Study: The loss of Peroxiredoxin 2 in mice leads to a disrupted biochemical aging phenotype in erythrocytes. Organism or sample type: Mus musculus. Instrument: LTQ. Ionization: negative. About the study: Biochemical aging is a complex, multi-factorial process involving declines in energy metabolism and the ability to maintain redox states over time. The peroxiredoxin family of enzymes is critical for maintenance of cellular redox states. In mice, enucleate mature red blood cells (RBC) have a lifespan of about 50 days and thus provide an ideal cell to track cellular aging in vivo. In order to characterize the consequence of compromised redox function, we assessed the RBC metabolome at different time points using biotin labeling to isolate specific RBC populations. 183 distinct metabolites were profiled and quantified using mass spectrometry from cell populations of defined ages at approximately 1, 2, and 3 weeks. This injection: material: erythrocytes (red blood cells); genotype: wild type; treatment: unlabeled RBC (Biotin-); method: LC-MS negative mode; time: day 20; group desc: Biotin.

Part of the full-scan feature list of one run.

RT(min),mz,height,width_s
5.83,239.2,8.7e3,5
5.83,655.8,8.3e3,3
5.83,606.7,8.2e3,5
5.83,616.6,4.5e3,3
5.84,248.3,1.1e4,6
5.84,315.0,1.1e4,4
5.84,748.6,8.9e3,10
5.84,592.7,8.0e3,20
5.84,806.1,6.4e3,3
5.84,796.2,6.1e3,3
5.84,306.3,4.2e3,3
5.84,321.5,3.8e3,4
5.85,633.8,8.3e3,8
5.85,402.1,7.6e3,14
5.85,749.6,6.9e3,11
5.85,378.7,5.4e3,5
5.85,678.5,5.3e3,8
5.85,677.8,4.5e3,4
5.85,433.3,4.2e3,3
5.85,273.2,3.6e3,9
5.85,848.2,1.2e4,8
5.85,125.1,9.3e3,37
5.85,666.7,6.2e3,5
5.85,535.5,5.2e3,4
5.85,356.1,5.0e3,2
5.85,224.2,4.8e3,24
5.85,623.6,4.4e3,4
5.85,481.6,4.2e3,4
5.85,810.5,4.0e3,2
5.85,426.6,3.1e3,3
5.85,708.4,2.6e3,5
5.86,662.8,1.2e4,3
5.86,822.3,1.0e4,8
5.86,398.1,1.0e4,5
5.86,779.3,8.5e3,3
5.86,709.1,7.1e3,3
5.86,695.4,7.0e3,2
5.86,505.7,6.5e3,9
5.86,130.2,6.5e3,22
5.86,707.9,5.6e3,4
5.86,610.5,5.5e3,10
5.86,665.6,5.2e3,2
5.86,674.6,4.6e3,4
5.86,850.3,4.2e3,5
5.86,324.3,3.4e3,3
5.86,752.7,2.8e3,3
5.87,887.3,1.5e4,2
5.87,621.7,1.2e4,19
5.87,506.7,1.1e4,7
5.87,863.3,1.1e4,11
5.87,270.4,1.1e4,19
5.87,844.6,9.5e3,5
5.87,653.8,8.4e3,2
5.87,348.4,7.4e3,9
5.87,374.3,7.3e3,6
5.87,607.6,7.2e3,2
5.87,315.3,6.9e3,18
5.87,721.9,6.3e3,4
5.87,767.6,6.2e3,5
5.87,216.2,5.3e3,15
5.87,442.3,4.0e3,4
5.87,378.1,3.9e3,4
5.87,242.3,1.2e4,7
5.87,233.2,1.2e4,5
5.87,218.2,5.2e3,15
5.87,890.1,5.0e3,8
5.87,733.8,4.0e3,10
5.88,459.4,1.5e4,8
5.88,773.6,1.4e4,18
5.88,429.2,7.2e3,5
5.88,391.3,6.6e3,4
5.88,414.3,5.9e3,3
5.88,203.1,5.3e3,16
5.88,732.6,4.3e3,11
5.88,263.3,3.3e3,4
5.89,637.5,9.8e3,3
5.89,411.6,8.2e3,2
5.89,817.4,5.0e3,5
5.89,680.6,4.9e3,8
5.89,668.8,4.6e3,8
5.89,427.5,4.4e3,6
5.89,805.3,8.0e3,5
5.89,466.5,5.2e3,5
5.89,379.3,4.3e3,5
5.89,735.5,3.2e3,2
5.90,271.3,1.4e4,21
5.90,524.8,1.0e4,3
5.90,871.4,8.6e3,4
5.90,272.3,6.2e3,6
5.90,810.5,4.7e3,10
5.90,700.5,4.1e3,5
5.90,289.3,4.0e3,4
5.90,736.2,3.9e3,5
5.90,826.5,3.7e3,7
5.90,656.2,3.3e3,3
5.90,629.4,3.1e3,5
5.91,250.3,1.1e4,9
5.91,357.2,1.0e4,3
5.91,232.2,8.1e3,20
5.91,821.7,7.9e3,4
5.91,371.3,7.7e3,17
5.91,864.2,6.9e3,7
5.91,701.7,6.2e3,4
5.91,439.5,5.1e3,6
5.91,673.7,4.7e3,4
5.91,610.1,4.6e3,5
5.91,457.0,3.5e3,5
5.91,401.4,1.3e4,4
5.91,556.2,1.1e4,3
5.91,178.2,8.6e3,22
5.91,356.4,8.0e3,2
5.91,374.5,7.7e3,5
5.91,715.6,5.2e3,5
5.91,574.6,4.8e3,4
5.91,349.3,4.6e3,8
5.91,498.4,4.5e3,2
5.91,814.6,3.5e3,3
5.92,828.4,1.5e4,3
5.92,845.3,1.3e4,6
5.92,400.1,1.2e4,10
5.92,138.2,8.7e3,47
5.92,493.3,6.6e3,2
5.92,596.4,5.1e3,2
5.92,902.7,4.7e3,17
5.92,606.3,4.4e3,6
5.92,692.9,4.0e3,3
5.92,575.8,3.4e3,2
5.92,812.6,2.5e3,4
5.93,808.3,1.3e4,3
5.93,822.3,1.1e4,15
5.93,872.2,9.0e3,18
5.93,462.5,8.5e3,3
5.93,375.3,6.7e3,5
5.93,880.2,6.6e3,4
5.93,520.4,6.2e3,4
5.93,722.4,5.4e3,4
5.93,849.2,5.4e3,5
5.93,561.6,1.5e4,24
5.93,155.1,1.1e4,20
5.93,662.9,9.0e3,2
5.93,464.6,8.3e3,10
5.93,476.5,6.8e3,4
5.93,258.4,6.4e3,9
5.93,438.5,5.6e3,6
5.93,321.6,4.6e3,5
5.94,460.9,1.0e4,4
5.94,843.7,8.6e3,6
5.94,170.2,8.3e3,3
5.94,373.4,8.2e3,6
5.94,425.5,6.2e3,13
5.94,377.3,5.3e3,4
5.94,388.7,4.5e3,6
5.94,306.3,4.2e3,5
5.94,308.4,4.1e3,11
5.94,336.2,3.4e3,3
5.94,584.2,2.6e3,4
5.95,180.2,9.6e3,18
5.95,337.4,8.8e3,3
5.95,637.8,8.4e3,4
5.95,412.7,6.6e3,6
5.95,495.4,5.7e3,9
5.95,246.2,4.8e3,7
5.95,608.6,4.7e3,4
5.95,496.6,4.6e3,5
5.96,399.0,1.3e4,7
5.96,197.2,8.5e3,21
5.96,804.9,7.7e3,4
5.96,385.1,6.0e3,4
5.96,633.6,5.2e3,5
5.96,521.7,5.2e3,4
5.96,721.4,4.8e3,5
5.96,424.5,4.8e3,5
5.96,706.7,4.4e3,6
5.96,414.2,4.4e3,2
5.96,273.2,4.2e3,5
5.96,627.6,3.7e3,2
5.96,251.3,7.9e3,12
5.96,448.5,7.0e3,4
5.96,442.7,6.6e3,7
5.96,126.2,6.2e3,10
5.96,196.2,6.1e3,16
5.96,370.8,5.4e3,3
5.96,307.3,4.3e3,29
5.96,593.6,4.2e3,9
5.96,440.3,4.0e3,2
5.96,840.4,3.8e3,5
5.96,878.2,3.4e3,4
5.96,605.6,3.2e3,5
5.96,682.6,2.6e3,4
5.97,808.9,9.4e3,3
5.97,664.7,8.0e3,19
5.97,563.9,7.9e3,3
5.97,407.4,7.8e3,5
5.97,597.4,6.1e3,7
5.97,618.5,6.1e3,2
5.97,620.0,6.0e3,5
5.97,583.5,5.8e3,8
5.97,803.6,3.8e3,4
5.98,420.4,1.3e4,4
5.98,259.1,9.9e3,12
5.98,667.8,9.2e3,3
5.98,324.5,5.7e3,7
5.98,707.2,5.2e3,7
5.98,723.5,5.0e3,11
5.98,238.2,4.1e3,12
5.98,749.9,4.0e3,4
5.98,911.5,3.8e3,5
5.98,503.4,2.7e3,2
5.98,435.3,2.5e3,6
5.98,506.3,1.4e4,4
5.98,300.2,9.5e3,4
5.98,160.2,8.5e3,7
5.98,582.2,7.8e3,3
5.98,654.4,7.5e3,8
5.98,907.4,7.5e3,2
5.98,793.8,7.4e3,2
5.98,592.2,7.4e3,2
5.98,677.3,5.9e3,2
5.98,322.5,4.2e3,7
5.98,705.6,3.6e3,5
5.99,714.6,8.3e3,6
5.99,794.6,7.0e3,16
5.99,128.2,6.5e3,4
5.99,491.6,5.6e3,14
5.99,394.7,5.4e3,4
5.99,855.8,5.1e3,4
5.99,204.3,5.0e3,15
5.99,358.4,4.3e3,2
6.00,396.8,9.1e3,4
6.00,777.9,8.0e3,6
6.00,868.4,7.4e3,8
6.00,689.6,5.7e3,8
6.00,414.6,4.5e3,4
6.00,734.8,4.5e3,4
6.00,535.7,4.4e3,3
6.00,453.5,3.9e3,9
6.00,274.3,2.9e3,3
6.00,127.2,1.1e4,43
6.00,645.7,1.0e4,24
6.00,632.7,9.4e3,11
6.00,750.6,9.3e3,3
6.00,314.3,9.2e3,6
6.00,661.7,8.9e3,15
6.00,326.4,8.6e3,12
6.00,395.5,7.9e3,5
6.00,653.8,7.3e3,5
6.00,639.9,6.1e3,4
6.00,424.4,5.8e3,3
6.00,455.7,5.0e3,2
6.00,854.5,5.0e3,5
6.00,676.4,4.1e3,2
6.00,493.4,2.9e3,5
6.00,362.4,1.8e3,4
6.01,400.4,1.4e4,6
6.01,719.6,1.2e4,22
6.01,181.2,1.1e4,10
6.01,486.2,8.6e3,3
6.01,540.3,8.0e3,2
6.01,519.5,6.6e3,5
6.01,478.5,5.7e3,3
6.01,639.0,5.5e3,7
6.01,465.5,4.5e3,9
6.01,451.4,4.0e3,5
6.01,539.4,3.8e3,6
6.01,746.9,3.6e3,3
6.02,148.1,1.1e4,35
6.02,419.5,1.0e4,18
6.02,371.1,8.7e3,2
6.02,329.9,8.7e3,3
6.02,340.4,8.4e3,4
6.02,633.9,8.4e3,5
6.02,426.7,7.5e3,3
6.02,624.7,5.7e3,6
6.02,814.6,5.4e3,2
6.02,815.6,4.7e3,4
6.02,678.6,4.6e3,6
6.02,389.0,4.5e3,2
6.02,703.6,3.8e3,2
6.02,466.4,2.8e3,6
6.02,322.8,2.7e3,5
6.02,720.7,1.0e4,5
6.02,398.4,9.5e3,8
6.02,823.4,6.1e3,11
6.02,695.4,4.2e3,5
6.02,393.6,3.5e3,8
6.02,817.9,3.5e3,6
6.02,623.8,3.1e3,8
6.02,260.2,2.9e3,3
6.03,397.4,1.2e4,9
6.03,778.4,1.0e4,4
6.03,363.3,8.9e3,11
6.03,375.1,7.6e3,3
6.03,667.3,7.3e3,4
6.03,505.7,6.8e3,6
6.03,463.6,6.7e3,6
6.03,262.3,6.1e3,11
6.03,240.2,4.5e3,12
6.03,850.2,4.4e3,8
6.03,287.4,3.8e3,9
6.03,379.3,3.7e3,5
6.03,688.6,3.3e3,5
6.03,783.6,1.8e3,4
6.04,518.5,1.1e4,4
6.04,212.1,1.1e4,13
6.04,443.2,7.0e3,6
6.04,195.1,6.7e3,4
6.04,428.9,6.5e3,11
6.04,818.6,6.1e3,3
6.04,218.3,4.2e3,12
6.04,655.6,3.6e3,3
6.04,584.5,3.6e3,5
6.04,866.1,9.8e3,10
6.04,407.6,9.5e3,7
6.04,828.6,4.8e3,6
6.04,556.4,4.4e3,7
6.04,427.5,4.2e3,4
6.04,234.2,3.0e3,9
6.05,374.5,7.6e3,7
6.05,709.4,7.6e3,9
6.05,387.0,6.1e3,12
6.05,421.4,6.0e3,8
6.05,602.7,5.2e3,4
6.05,563.7,3.3e3,6
6.05,630.7,2.8e3,4
6.06,881.0,1.4e4,10
6.06,821.8,1.0e4,3
6.06,258.5,7.7e3,3
6.06,222.2,5.4e3,19
6.06,305.4,5.2e3,5
6.06,653.4,3.9e3,3
6.06,643.0,3.6e3,6
6.06,201.2,1.1e4,7
6.06,863.0,8.8e3,3
6.06,854.2,8.1e3,6
6.06,690.6,7.9e3,11
6.06,694.4,6.7e3,4
6.06,479.3,5.9e3,6
6.06,838.2,4.9e3,3
6.06,803.5,4.6e3,3
6.06,752.4,4.2e3,2
6.06,693.3,4.2e3,7
6.06,289.3,4.1e3,7
6.06,434.4,3.2e3,5
6.07,104.2,1.4e4,59
6.07,131.2,1.4e4,27
6.07,261.3,1.3e4,2
6.07,820.0,1.0e4,7
6.07,356.6,8.1e3,6
6.07,291.3,6.5e3,8
6.07,191.2,6.4e3,27
6.07,830.5,5.6e3,3
6.07,452.3,5.2e3,8
6.07,384.6,5.2e3,2
6.07,275.2,4.7e3,14
6.08,885.9,1.4e4,3
6.08,887.9,7.9e3,2
6.08,370.6,5.4e3,9
6.08,696.0,4.8e3,3
6.08,676.9,4.3e3,5
6.08,751.6,4.3e3,6
6.08,431.1,4.2e3,2
6.08,840.0,3.5e3,2
6.08,901.4,3.0e3,2
6.09,373.5,9.8e3,7
6.09,582.2,8.7e3,2
6.09,354.4,7.0e3,4
6.09,666.9,6.8e3,7
6.09,724.5,5.7e3,5
6.09,451.7,5.3e3,6
6.09,555.6,5.1e3,3
6.09,499.2,4.9e3,6
6.09,366.5,4.6e3,6
6.09,433.5,4.2e3,3
6.09,424.5,4.2e3,11
6.09,771.8,4.2e3,3
6.09,710.1,3.7e3,3
6.09,609.6,3.1e3,2
6.09,399.2,1.4e4,7
6.09,169.2,1.3e4,10
6.09,722.5,1.2e4,10
6.09,731.5,1.0e4,11
6.09,341.4,9.1e3,2
6.09,342.7,8.3e3,4
6.09,326.4,7.9e3,6
6.09,665.7,6.9e3,4
6.09,116.2,6.6e3,17
6.09,618.7,5.4e3,3
6.09,118.2,5.2e3,4
6.09,869.3,5.0e3,12
6.09,520.4,4.3e3,7
6.09,436.4,3.1e3,5
6.09,777.5,2.9e3,3
6.09,587.5,2.4e3,3
6.10,352.6,1.3e4,3
6.10,392.7,7.6e3,5
6.10,296.4,7.1e3,3
6.10,188.2,6.7e3,7
6.10,246.1,6.1e3,5
6.10,689.9,6.0e3,4
6.10,192.2,5.7e3,22
